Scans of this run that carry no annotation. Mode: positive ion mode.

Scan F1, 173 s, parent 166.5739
148.054 100.0; 163.067 92.3; 136.054 89.0; 155.060 52.4; 135.048 48.3; 109.047 25.5; 161.031 25.4; 160.045 24.0; 154.064 19.1; 133.033 17.0; 134.038 16.0; 158.043 15.5; 132.021 14.6; 128.049 12.7; 84.959 11.7; 107.029 11.2; 137.056 10.7

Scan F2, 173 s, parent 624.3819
622.029 100.0; 540.006 11.0; 477.989 4.1; 397.208 3.7; 558.016 3.6; 475.994 2.6; 393.971 2.3; 300.155 2.2; 455.986 2.2; 415.971 1.5; 541.009 1.4; 413.977 1.3; 331.952 1.3; 351.959 1.1

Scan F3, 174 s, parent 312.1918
231.057 100.0; 249.069 7.6; 232.059 5.8; 203.106 2.8; 273.089 2.8

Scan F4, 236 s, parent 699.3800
699.378 100.0; 696.369 31.8; 696.870 19.8; 133.084 7.5; 393.210 6.9; 697.370 6.5; 622.031 5.1; 481.264 4.3

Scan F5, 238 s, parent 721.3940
721.391 100.0; 718.384 17.3; 718.880 16.2; 719.387 8.5; 525.295 5.5

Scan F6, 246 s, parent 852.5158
852.512 100.0; 850.498 1.1

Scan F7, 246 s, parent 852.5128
852.511 100.0; 850.502 1.1

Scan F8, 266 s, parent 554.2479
554.247 100.0; 536.235 8.5; 537.239 3.8; 518.232 1.9; 500.220 1.6

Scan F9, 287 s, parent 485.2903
412.285 100.0; 337.252 63.7; 413.284 42.8; 319.241 29.3; 338.258 19.1; 470.290 17.9; 430.297 17.8; 227.143 15.5; 209.133 11.8; 158.080 11.0; 213.162 10.0; 199.148 9.1; 227.181 7.7; 159.115 7.1; 431.294 6.9; 211.148 6.8; 414.285 6.4; 320.246 5.2; 471.288 5.2; 241.196 4.8; 145.097 4.3; 210.134 4.2; 229.156 4.0; 295.243 3.9; 171.119 3.6; 198.116 3.6; 214.167 3.6; 183.114 3.3; 295.205 3.3; 468.238 3.1; 355.258 3.0; 243.175 3.0; 143.086 3.0; 187.148 3.0; 225.166 2.9; 442.258 2.8

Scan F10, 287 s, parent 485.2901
412.284 100.0; 337.253 61.7; 413.278 46.7; 470.285 26.0; 319.242 24.6; 338.256 19.1; 227.142 18.6; 430.294 17.0; 209.132 15.2; 199.149 14.0; 213.163 12.7; 227.180 8.9; 241.194 7.6; 471.291 7.5; 159.115 6.8; 158.080 6.6; 320.242 6.6; 147.117 6.3; 293.225 5.9; 200.153 5.8; 133.098 5.8; 228.152 4.9; 295.204 4.9; 215.177 4.8; 243.177 4.6; 448.306 4.5; 431.281 4.5; 185.132 4.3; 414.277 4.2; 145.098 4.1; 295.238 3.9; 249.164 3.7; 157.102 3.7; 255.170 3.5; 171.122 3.4; 211.151 3.3

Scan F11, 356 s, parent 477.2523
449.258 100.0; 431.249 44.8; 450.258 33.4; 467.271 19.3; 432.250 15.3; 413.239 13.0; 414.235 6.8; 451.265 6.4; 395.225 3.8

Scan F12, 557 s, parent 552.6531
550.628 100.0; 298.351 3.4

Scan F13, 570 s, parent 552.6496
550.629 100.0; 184.889 6.0; 296.258 4.0

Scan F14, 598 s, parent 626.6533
623.031 100.0; 624.036 64.7; 541.014 13.0; 625.034 7.4; 559.018 6.3; 477.990 5.4; 542.010 5.0; 622.026 4.6; 190.903 4.4; 478.993 3.6; 245.933 3.5; 560.017 3.3; 394.971 3.3; 393.971 3.2; 416.974 3.0; 540.008 2.8; 458.996 2.7; 456.991 2.5; 332.960 2.4; 413.976 2.4; 289.932 2.3; 476.992 2.2; 480.000 2.0; 269.936 2.0; 246.926 1.9

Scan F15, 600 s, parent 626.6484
623.032 100.0; 624.035 76.1; 541.007 23.3; 540.003 10.1; 542.014 9.5; 625.040 9.1; 190.904 7.6; 559.023 7.5; 478.991 6.1; 394.968 5.1; 622.018 4.2; 477.994 4.0; 476.996 3.9; 416.971 3.9; 287.955 3.7; 560.024 3.2; 331.951 2.6; 191.901 2.6; 245.930 2.6; 475.993 2.5; 479.991 2.4; 413.979 2.4; 415.971 2.4; 456.999 2.2; 414.972 2.1; 622.943 2.1; 329.954 2.0

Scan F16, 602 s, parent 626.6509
623.031 100.0; 624.034 84.3; 541.007 11.2; 542.006 9.1; 559.025 8.5; 625.035 7.3; 190.901 6.0; 622.026 5.6; 478.992 3.9; 477.988 3.6; 393.973 3.5; 477.000 3.4; 247.933 2.9; 274.934 2.9; 416.974 2.9; 415.977 2.8; 351.959 2.7; 413.980 2.4; 540.004 2.4; 292.922 2.3; 331.956 2.3; 479.986 2.2; 289.942 2.2; 560.011 2.2; 290.942 2.1; 269.939 2.0; 456.981 1.9; 246.922 1.9; 394.973 1.8

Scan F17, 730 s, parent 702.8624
226.951 100.0; 158.965 20.2; 362.926 14.8; 90.977 7.6; 294.938 6.6; 430.915 5.3; 227.953 3.8; 228.959 2.8

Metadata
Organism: Homo sapiens
Mass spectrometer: impact
Run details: clinical group: ulcerative colitis; material: feces; treatment: surgery (ileocolonic resection or colectomy)
Title: SEED Grants - IBD Fecal
MassIVE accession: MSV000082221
